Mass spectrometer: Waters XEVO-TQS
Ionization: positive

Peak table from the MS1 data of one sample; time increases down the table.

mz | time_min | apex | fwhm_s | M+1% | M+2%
327.000 | 1.82 | 1.3e7 | 8 | - | -
110.563 | 1.82 | 8.6e6 | 27 | - | -
111.908 | 1.82 | 7.4e6 | 45 | - | -
327.576 | 1.82 | 6.6e6 | 16 | - | -
85.010 | 1.82 | 5.5e6 | 43 | - | -
328.280 | 1.82 | 4.3e6 | 16 | - | -
328.024 | 1.82 | 4.1e6 | 14 | - | -
327.832 | 1.82 | 4.1e6 | 20 | - | -
83.089 | 1.82 | 3.7e6 | 24 | - | -
177.035 | 1.82 | 3.7e6 | 27 | - | -
177.547 | 1.82 | 3.5e6 | 37 | - | -
98.139 | 1.82 | 3.4e6 | 20 | - | -
328.152 | 1.82 | 3.4e6 | 14 | - | -
130.287 | 1.82 | 3.4e6 | 27 | - | -
130.223 | 1.82 | 3.2e6 | 27 | - | -
97.819 | 1.82 | 2.9e6 | 18 | - | -
97.114 | 1.82 | 2.7e6 | 12 | - | -
69.960 | 1.82 | 2.5e6 | 10 | - | -
181.774 | 1.82 | 2.2e6 | 14 | - | -
126.253 | 1.85 | 1.0e7 | 12 | - | -
127.726 | 1.85 | 9.3e6 | 16 | - | -
127.982 | 1.85 | 9.0e6 | 39 | - | -
126.317 | 1.85 | 6.4e6 | 35 | - | -
85.075 | 1.85 | 4.8e6 | 53 | - | -
73.547 | 1.85 | 3.9e6 | 149 | - | -
130.095 | 1.85 | 3.7e6 | 35 | - | -
181.710 | 1.85 | 3.0e6 | 16 | - | -
171.464 | 1.85 | 3.0e6 | 20 | - | -
238.060 | 1.85 | 2.6e6 | 16 | - | -
126.125 | 1.89 | 7.8e6 | 18 | - | -
127.854 | 1.89 | 7.7e6 | 10 | - | -
128.174 | 1.89 | 6.2e6 | 73 | - | -
125.676 | 1.89 | 4.4e6 | 49 | - | -
127.149 | 1.89 | 4.0e6 | 16 | - | -
141.814 | 1.89 | 3.9e6 | 24 | - | -
128.494 | 1.89 | 3.9e6 | 63 | - | -
141.942 | 1.89 | 3.8e6 | 33 | - | -
125.612 | 1.89 | 3.5e6 | 55 | - | -
126.957 | 1.89 | 3.5e6 | 24 | - | -
127.085 | 1.89 | 3.5e6 | 20 | - | -
97.755 | 1.89 | 3.2e6 | 22 | - | -
128.238 | 1.92 | 6.4e6 | 24 | - | -
84.754 | 1.92 | 5.1e6 | 55 | - | -
85.267 | 1.92 | 4.4e6 | 35 | - | -
128.622 | 1.92 | 4.0e6 | 35 | - | -
145.465 | 1.92 | 3.6e6 | 51 | - | -
150.395 | 1.92 | 2.7e6 | 24 | - | -
150.972 | 1.92 | 2.7e6 | 14 | - | -
87.828 | 1.92 | 2.7e6 | 20 | - | -
145.657 | 1.92 | 2.5e6 | 12 | - | -
388.082 | 1.95 | 1.9e7 | 10 | - | -
87.188 | 1.95 | 1.2e7 | 8 | - | -
86.676 | 1.95 | 1.2e7 | 8 | - | -
86.740 | 1.95 | 8.6e6 | 20 | - | -
86.868 | 1.95 | 8.0e6 | 39 | - | -
87.252 | 1.95 | 7.8e6 | 45 | - | -
86.612 | 1.95 | 7.6e6 | 18 | - | -
85.203 | 1.95 | 7.1e6 | 27 | - | -
87.380 | 1.95 | 6.8e6 | 37 | - | -
84.882 | 1.95 | 6.3e6 | 47 | - | -
85.139 | 1.95 | 6.3e6 | 45 | - | -
85.331 | 1.95 | 4.8e6 | 27 | - | -
84.690 | 1.95 | 4.5e6 | 82 | - | -
86.548 | 1.95 | 4.3e6 | 61 | - | -
235.819 | 1.95 | 4.2e6 | 45 | - | -
83.025 | 1.95 | 3.5e6 | 14 | - | -
97.178 | 1.95 | 3.4e6 | 20 | - | -
141.686 | 1.95 | 3.4e6 | 16 | - | -
134.194 | 1.95 | 3.2e6 | 22 | - | -
96.666 | 1.95 | 2.4e6 | 12 | - | -
192.083 | 1.99 | 8.0e6 | 14 | - | -
192.148 | 1.99 | 7.6e6 | 8 | - | -
192.019 | 1.99 | 5.7e6 | 10 | - | -
192.212 | 1.99 | 5.5e6 | 16 | - | -
191.955 | 1.99 | 5.4e6 | 24 | - | -
100.893 | 1.99 | 4.3e6 | 86 | - | -
223.204 | 1.99 | 3.7e6 | 14 | - | -
145.849 | 1.99 | 3.6e6 | 18 | - | -
146.361 | 1.99 | 3.4e6 | 84 | - | -
110.499 | 1.99 | 3.4e6 | 16 | - | -
168.774 | 1.99 | 3.1e6 | 12 | - | -
118.312 | 1.99 | 2.8e6 | 18 | - | -
132.208 | 1.99 | 2.7e6 | 14 | - | -
110.627 | 2.02 | 7.5e6 | 63 | - | -
129.903 | 2.02 | 3.5e6 | 27 | - | -
235.563 | 2.02 | 3.3e6 | 63 | - | -
98.011 | 2.02 | 3.3e6 | 59 | - | -
224.485 | 2.02 | 3.1e6 | 8 | - | -
233.770 | 2.02 | 3.0e6 | 41 | - | -
174.089 | 2.02 | 2.3e6 | 12 | - | -
296.009 | 2.02 | 2.1e6 | 14 | - | -
110.691 | 2.06 | 1.2e7 | 14 | - | -
110.755 | 2.06 | 1.2e7 | 35 | - | -
110.819 | 2.06 | 1.2e7 | 22 | - | -
110.883 | 2.06 | 1.0e7 | 22 | - | -
170.823 | 2.06 | 4.8e6 | 71 | - | -
111.011 | 2.09 | 1.3e7 | 12 | - | -
110.947 | 2.09 | 1.2e7 | 12 | - | -
112.164 | 2.09 | 6.7e6 | 27 | - | -
149.883 | 2.09 | 5.2e6 | 100 | - | -
84.626 | 2.09 | 5.0e6 | 51 | - | -
174.281 | 2.09 | 4.6e6 | 8 | - | -
224.421 | 2.09 | 4.6e6 | 41 | - | -
176.907 | 2.09 | 3.9e6 | 29 | - | -
68.616 | 2.09 | 3.5e6 | 94 | - | -
109.154 | 2.09 | 3.4e6 | 27 | - | -
171.976 | 2.09 | 2.8e6 | 12 | - | -
182.158 | 2.09 | 2.7e6 | 22 | - | -
88.277 | 2.09 | 2.7e6 | 41 | - | -
178.828 | 2.09 | 2.1e6 | 24 | - | -
111.972 | 2.12 | 6.4e6 | 27 | - | -
112.036 | 2.12 | 5.4e6 | 10 | - | -
161.026 | 2.12 | 4.1e6 | 37 | - | -
111.716 | 2.12 | 4.1e6 | 39 | - | -
111.588 | 2.12 | 4.0e6 | 27 | - | -
235.627 | 2.12 | 3.7e6 | 108 | - | -
112.612 | 2.12 | 3.5e6 | 12 | - | -
233.962 | 2.12 | 3.5e6 | 57 | - | -
122.218 | 2.12 | 3.3e6 | 14 | - | -
220.707 | 2.12 | 3.0e6 | 69 | - | -
236.331 | 2.12 | 2.4e6 | 14 | - | -
139.957 | 2.12 | 2.3e6 | 14 | - | -
293.256 | 2.12 | 2.2e6 | 18 | - | -
113.125 | 2.16 | 7.8e6 | 12 | - | -
113.253 | 2.16 | 6.0e6 | 31 | - | -
113.189 | 2.16 | 5.7e6 | 67 | - | -
112.228 | 2.16 | 5.6e6 | 16 | - | -
112.804 | 2.16 | 4.1e6 | 69 | - | -
112.676 | 2.16 | 4.0e6 | 12 | - | -
112.868 | 2.16 | 3.9e6 | 29 | - | -
236.203 | 2.16 | 3.7e6 | 122 | - | -
113.701 | 2.16 | 3.5e6 | 173 | - | -
179.212 | 2.16 | 2.5e6 | 12 | - | -
148.666 | 2.19 | 8.7e6 | 12 | - | -
148.538 | 2.19 | 8.6e6 | 10 | - | -
149.179 | 2.19 | 8.4e6 | 8 | - | -
148.987 | 2.19 | 8.3e6 | 10 | - | -
148.923 | 2.19 | 7.7e6 | 10 | - | -
148.730 | 2.19 | 7.5e6 | 10 | - | -
114.021 | 2.19 | 4.8e6 | 33 | - | -
194.261 | 2.19 | 4.6e6 | 135 | - | -
149.307 | 2.19 | 4.3e6 | 8 | - | -
195.285 | 2.19 | 4.1e6 | 12 | - | -
148.474 | 2.19 | 4.0e6 | 10 | - | -
178.572 | 2.19 | 3.8e6 | 37 | - | -
176.715 | 2.19 | 3.0e6 | 49 | - | -
145.977 | 2.19 | 3.0e6 | 31 | - | -
146.105 | 2.19 | 2.8e6 | 31 | - | -
293.000 | 2.19 | 2.7e6 | 24 | - | -
117.736 | 2.19 | 2.6e6 | 29 | - | -
149.115 | 2.23 | 8.5e6 | 10 | - | -
148.602 | 2.23 | 7.6e6 | 10 | - | -
148.859 | 2.23 | 7.5e6 | 12 | - | -
148.794 | 2.23 | 7.1e6 | 10 | - | -
149.051 | 2.23 | 6.7e6 | 10 | - | -
149.243 | 2.23 | 6.2e6 | 16 | - | -
193.812 | 2.23 | 5.3e6 | 14 | - | -
133.873 | 2.23 | 4.7e6 | 33 | - | -
149.691 | 2.23 | 4.4e6 | 82 | - | -
111.460 | 2.23 | 3.3e6 | 20 | - | -
233.578 | 2.23 | 3.2e6 | 59 | - | -
141.750 | 2.23 | 3.1e6 | 8 | - | -
221.219 | 2.23 | 2.9e6 | 20 | - | -
221.155 | 2.23 | 2.9e6 | 88 | - | -
150.780 | 2.23 | 2.7e6 | 18 | - | -
233.706 | 2.23 | 2.7e6 | 41 | - | -
222.884 | 2.23 | 2.6e6 | 84 | - | -
233.450 | 2.23 | 2.2e6 | 16 | - | -
111.075 | 2.26 | 1.6e7 | 8 | - | -
130.928 | 2.26 | 1.5e7 | 8 | - | -
131.056 | 2.26 | 1.5e7 | 8 | - | -
111.139 | 2.26 | 1.4e7 | 10 | - | -
130.992 | 2.26 | 1.3e7 | 8 | - | -
131.184 | 2.26 | 1.2e7 | 8 | - | -
130.864 | 2.26 | 1.2e7 | 8 | - | -
111.331 | 2.26 | 1.1e7 | 10 | - | -
217.313 | 2.26 | 5.0e6 | 24 | - | -
236.139 | 2.26 | 4.9e6 | 77 | - | -
292.680 | 2.26 | 3.4e6 | 16 | - | -
150.395 | 2.26 | 3.1e6 | 53 | - | -
149.563 | 2.26 | 2.9e6 | 24 | - | -
146.233 | 2.26 | 2.8e6 | 16 | - | -
98.203 | 2.26 | 2.7e6 | 14 | - | -
172.937 | 2.26 | 2.4e6 | 24 | - | -
239.277 | 2.26 | 2.2e6 | 22 | - | -
216.993 | 2.29 | 4.7e6 | 14 | - | -
194.389 | 2.29 | 3.7e6 | 77 | - | -
182.030 | 2.29 | 3.0e6 | 24 | - | -
199.191 | 2.29 | 2.9e6 | 18 | - | -
234.154 | 2.29 | 2.6e6 | 41 | - | -
100.701 | 2.29 | 2.6e6 | 45 | - | -
453.260 | 2.33 | 9.4e7 | 10 | - | -
453.324 | 2.33 | 8.6e7 | 12 | - | -
453.196 | 2.33 | 8.5e7 | 10 | - | -
453.388 | 2.33 | 8.4e7 | 6 | - | -
453.132 | 2.33 | 8.3e7 | 10 | - | -
453.452 | 2.33 | 8.1e7 | 6 | - | -
453.068 | 2.33 | 7.6e7 | 12 | - | -
453.004 | 2.33 | 7.4e7 | 8 | - | -
453.516 | 2.33 | 7.0e7 | 12 | - | -
452.940 | 2.33 | 6.9e7 | 10 | - | -
453.580 | 2.33 | 6.4e7 | 12 | - | -
452.876 | 2.33 | 5.7e7 | 6 | - | -
453.645 | 2.33 | 5.5e7 | 10 | - | -
452.812 | 2.33 | 4.7e7 | 10 | - | -
217.057 | 2.33 | 6.4e6 | 16 | - | -
216.865 | 2.33 | 5.5e6 | 12 | - | -
217.121 | 2.33 | 5.4e6 | 16 | - | -
216.929 | 2.33 | 5.4e6 | 16 | - | -
217.185 | 2.33 | 5.2e6 | 18 | - | -
216.737 | 2.33 | 5.2e6 | 16 | - | -
217.249 | 2.33 | 4.4e6 | 22 | - | -
216.801 | 2.33 | 4.3e6 | 27 | - | -
154.110 | 2.33 | 3.1e6 | 12 | - | -
139.189 | 2.33 | 3.1e6 | 57 | - | -
239.021 | 2.33 | 3.0e6 | 16 | - | -
128.494 | 2.33 | 2.9e6 | 22 | - | -
139.125 | 2.33 | 2.7e6 | 47 | - | -
177.355 | 2.33 | 2.3e6 | 39 | - | -
126.253 | 2.36 | 9.4e6 | 18 | - | -
126.189 | 2.36 | 8.0e6 | 27 | - | -
125.997 | 2.36 | 7.6e6 | 43 | - | -
126.317 | 2.36 | 7.6e6 | 24 | - | -
172.809 | 2.36 | 3.2e6 | 18 | - | -
160.642 | 2.36 | 3.2e6 | 65 | - | -
108.834 | 2.36 | 2.9e6 | 20 | - | -
293.128 | 2.36 | 2.6e6 | 16 | - | -
216.609 | 2.36 | 2.2e6 | 20 | - | -
125.805 | 2.40 | 5.2e6 | 37 | - | -
171.272 | 2.40 | 5.0e6 | 104 | - | -
220.643 | 2.40 | 3.2e6 | 16 | - | -
223.012 | 2.40 | 3.2e6 | 10 | - | -
113.637 | 2.40 | 3.1e6 | 37 | - | -
234.026 | 2.40 | 3.0e6 | 59 | - | -
145.593 | 2.40 | 2.5e6 | 22 | - | -
145.785 | 2.40 | 2.5e6 | 29 | - | -
87.572 | 2.40 | 2.3e6 | 10 | - | -
252.019 | 2.40 | 1.9e6 | 14 | - | -
126.061 | 2.43 | 7.6e6 | 29 | - | -
126.381 | 2.43 | 7.5e6 | 18 | - | -
125.869 | 2.43 | 5.4e6 | 35 | - | -
171.208 | 2.43 | 5.3e6 | 114 | - | -
129.967 | 2.43 | 4.7e6 | 33 | - | -
155.134 | 2.43 | 3.7e6 | 14 | - | -
129.839 | 2.43 | 3.6e6 | 37 | - | -
130.223 | 2.43 | 3.5e6 | 18 | - | -
177.163 | 2.43 | 2.9e6 | 14 | - | -
68.551 | 2.43 | 2.8e6 | 20 | - | -
127.085 | 2.43 | 2.6e6 | 24 | - | -
283.139 | 2.43 | 2.0e6 | 14 | - | -
130.736 | 2.46 | 1.5e7 | 16 | - | -
112.932 | 2.46 | 7.4e6 | 14 | - | -
113.061 | 2.46 | 6.8e6 | 37 | - | -
112.997 | 2.46 | 6.5e6 | 31 | - | -
113.317 | 2.46 | 5.2e6 | 37 | - | -
130.159 | 2.46 | 4.5e6 | 22 | - | -
112.356 | 2.46 | 4.2e6 | 16 | - | -
112.612 | 2.46 | 4.1e6 | 12 | - | -
129.903 | 2.46 | 4.0e6 | 24 | - | -
129.711 | 2.46 | 3.8e6 | 12 | - | -
130.415 | 2.46 | 3.1e6 | 16 | - | -
129.647 | 2.46 | 2.9e6 | 22 | - | -
112.676 | 2.46 | 2.9e6 | 18 | - | -
251.955 | 2.46 | 2.8e6 | 18 | - | -
222.820 | 2.46 | 2.4e6 | 37 | - | -
292.744 | 2.46 | 2.4e6 | 29 | - | -
130.608 | 2.50 | 1.1e7 | 10 | - | -
117.671 | 2.50 | 3.3e6 | 65 | - | -
233.514 | 2.50 | 2.9e6 | 29 | - | -
147.450 | 2.50 | 2.5e6 | 16 | - | -
117.800 | 2.50 | 2.5e6 | 24 | - | -
235.051 | 2.50 | 2.5e6 | 39 | - | -
179.148 | 2.50 | 2.3e6 | 27 | - | -
293.192 | 2.50 | 2.2e6 | 16 | - | -
181.710 | 2.50 | 2.1e6 | 16 | - | -
128.046 | 2.53 | 8.8e6 | 16 | - | -
128.302 | 2.53 | 7.8e6 | 29 | - | -
128.238 | 2.53 | 7.0e6 | 27 | - | -
128.942 | 2.53 | 5.8e6 | 57 | - | -
222.052 | 2.53 | 5.3e6 | 88 | - | -
128.430 | 2.53 | 4.7e6 | 49 | - | -
134.258 | 2.53 | 3.2e6 | 106 | - | -
161.346 | 2.53 | 2.6e6 | 18 | - | -
131.120 | 2.57 | 2.9e7 | 12 | - | -
131.056 | 2.57 | 2.8e7 | 10 | - | -
131.184 | 2.57 | 2.8e7 | 18 | - | -
131.248 | 2.57 | 2.6e7 | 12 | - | -
130.928 | 2.57 | 2.2e7 | 27 | - | -
130.800 | 2.57 | 1.9e7 | 12 | - | -
131.440 | 2.57 | 1.2e7 | 22 | - | -
128.366 | 2.57 | 6.1e6 | 24 | - | -
85.139 | 2.57 | 5.5e6 | 43 | - | -
129.775 | 2.57 | 4.9e6 | 27 | - | -
84.882 | 2.57 | 4.8e6 | 16 | - | -
84.754 | 2.57 | 4.8e6 | 41 | - | -
130.095 | 2.57 | 4.5e6 | 31 | - | -
193.684 | 2.57 | 3.8e6 | 96 | - | -
85.267 | 2.57 | 3.5e6 | 20 | - | -
182.286 | 2.57 | 3.2e6 | 22 | - | -
162.755 | 2.57 | 3.2e6 | 14 | - | -
150.972 | 2.57 | 3.1e6 | 27 | - | -
88.277 | 2.57 | 2.9e6 | 135 | - | -
163.331 | 2.57 | 2.7e6 | 10 | - | -
162.691 | 2.57 | 2.6e6 | 12 | - | -
198.935 | 2.57 | 1.9e6 | 22 | - | -
110.755 | 2.60 | 1.1e7 | 16 | - | -
110.691 | 2.60 | 1.1e7 | 8 | - | -
84.818 | 2.60 | 5.9e6 | 24 | - | -
84.626 | 2.60 | 5.7e6 | 33 | - | -
84.946 | 2.60 | 5.5e6 | 20 | - | -
112.036 | 2.60 | 4.8e6 | 18 | - | -
84.690 | 2.60 | 4.3e6 | 33 | - | -
84.562 | 2.60 | 4.2e6 | 37 | - | -
112.740 | 2.63 | 4.3e6 | 102 | - | -
118.184 | 2.63 | 3.9e6 | 43 | - | -
280.450 | 2.63 | 3.1e6 | 31 | - | -
125.740 | 2.63 | 2.5e6 | 10 | - | -
220.835 | 2.67 | 5.3e6 | 45 | - | -
150.716 | 2.67 | 3.3e6 | 22 | - | -
178.508 | 2.67 | 3.2e6 | 112 | - | -
150.652 | 2.67 | 2.7e6 | 18 | - | -
222.500 | 2.67 | 2.6e6 | 37 | - | -
82.641 | 2.67 | 2.2e6 | 29 | - | -
222.564 | 2.67 | 1.9e6 | 20 | - | -
217.441 | 2.67 | 1.8e6 | 14 | - | -
130.864 | 2.70 | 1.8e7 | 24 | - | -
130.800 | 2.70 | 1.4e7 | 10 | - | -
194.837 | 2.70 | 3.1e6 | 63 | - | -
223.012 | 2.70 | 3.0e6 | 47 | - | -
194.901 | 2.70 | 2.8e6 | 55 | - | -
101.341 | 2.70 | 2.4e6 | 57 | - | -
195.093 | 2.74 | 3.9e6 | 51 | - | -
87.828 | 2.74 | 3.3e6 | 33 | - | -
171.464 | 2.74 | 3.1e6 | 55 | - | -
194.453 | 2.74 | 2.5e6 | 22 | - | -
221.604 | 2.77 | 3.8e6 | 69 | - | -
221.668 | 2.77 | 3.7e6 | 100 | - | -
216.993 | 2.77 | 3.2e6 | 55 | - | -
292.872 | 2.77 | 2.6e6 | 22 | - | -
134.194 | 2.77 | 2.4e6 | 33 | - | -
146.105 | 2.77 | 2.3e6 | 16 | - | -
220.579 | 2.77 | 2.1e6 | 18 | - | -
235.691 | 2.80 | 4.1e6 | 110 | - | -
176.843 | 2.80 | 3.6e6 | 90 | - | -
149.051 | 2.80 | 2.7e6 | 29 | - | -
217.377 | 2.80 | 2.5e6 | 24 | - | -
227.559 | 2.80 | 2.5e6 | 31 | - | -
152.893 | 2.80 | 2.4e6 | 29 | - | -
239.277 | 2.80 | 2.4e6 | 20 | - | -
148.602 | 2.80 | 2.2e6 | 41 | - | -
145.593 | 2.80 | 2.2e6 | 16 | - | -
86.804 | 2.84 | 7.0e6 | 10 | - | -
86.996 | 2.84 | 6.5e6 | 14 | - | -
86.932 | 2.84 | 6.3e6 | 20 | - | -
110.755 | 2.84 | 6.2e6 | 16 | - | -
86.868 | 2.84 | 5.8e6 | 29 | - | -
87.380 | 2.84 | 4.5e6 | 18 | - | -
233.834 | 2.84 | 3.1e6 | 71 | - | -
293.000 | 2.84 | 2.6e6 | 29 | - | -
163.907 | 2.84 | 2.6e6 | 16 | - | -
179.212 | 2.84 | 2.6e6 | 55 | - | -
111.267 | 2.87 | 1.7e7 | 16 | - | -
111.139 | 2.87 | 1.5e7 | 12 | - | -
111.331 | 2.87 | 1.5e7 | 16 | - | -
111.203 | 2.87 | 1.5e7 | 12 | - | -
111.011 | 2.87 | 1.2e7 | 14 | - | -
111.396 | 2.87 | 1.1e7 | 16 | - | -
110.947 | 2.87 | 1.0e7 | 12 | - | -
87.252 | 2.87 | 7.8e6 | 27 | - | -
111.716 | 2.87 | 7.5e6 | 16 | - | -
87.188 | 2.87 | 7.4e6 | 20 | - | -
87.124 | 2.87 | 6.2e6 | 16 | - | -
110.563 | 2.87 | 6.2e6 | 16 | - | -
111.780 | 2.87 | 6.0e6 | 37 | - | -
111.588 | 2.87 | 5.6e6 | 16 | - | -
111.652 | 2.87 | 4.9e6 | 16 | - | -
153.021 | 2.87 | 3.8e6 | 20 | - | -
153.341 | 2.87 | 3.0e6 | 16 | - | -
152.701 | 2.87 | 2.3e6 | 18 | - | -
122.282 | 2.87 | 2.2e6 | 18 | - | -
177.547 | 2.91 | 3.8e6 | 43 | - | -
118.312 | 2.91 | 3.7e6 | 29 | - | -
198.999 | 2.91 | 3.1e6 | 18 | - | -
177.035 | 2.91 | 3.0e6 | 67 | - | -
296.137 | 2.91 | 2.9e6 | 14 | - | -
222.436 | 2.91 | 2.6e6 | 84 | - | -
371.115 | 2.91 | 2.6e6 | 14 | - | -
223.140 | 2.91 | 2.5e6 | 35 | - | -
178.956 | 2.91 | 2.5e6 | 71 | - | -
83.922 | 2.91 | 2.3e6 | 20 | - | -
152.957 | 2.94 | 6.3e6 | 12 | - | -
87.060 | 2.94 | 6.3e6 | 29 | - | -
121.962 | 2.94 | 5.9e6 | 22 | - | -
122.154 | 2.94 | 4.1e6 | 33 | - | -
153.277 | 2.94 | 3.8e6 | 24 | - | -
153.149 | 2.94 | 3.6e6 | 22 | - | -
122.090 | 2.94 | 3.2e6 | 27 | - | -
121.706 | 2.94 | 3.0e6 | 53 | - | -
176.651 | 2.94 | 2.6e6 | 41 | - | -
222.756 | 2.94 | 2.4e6 | 24 | - | -
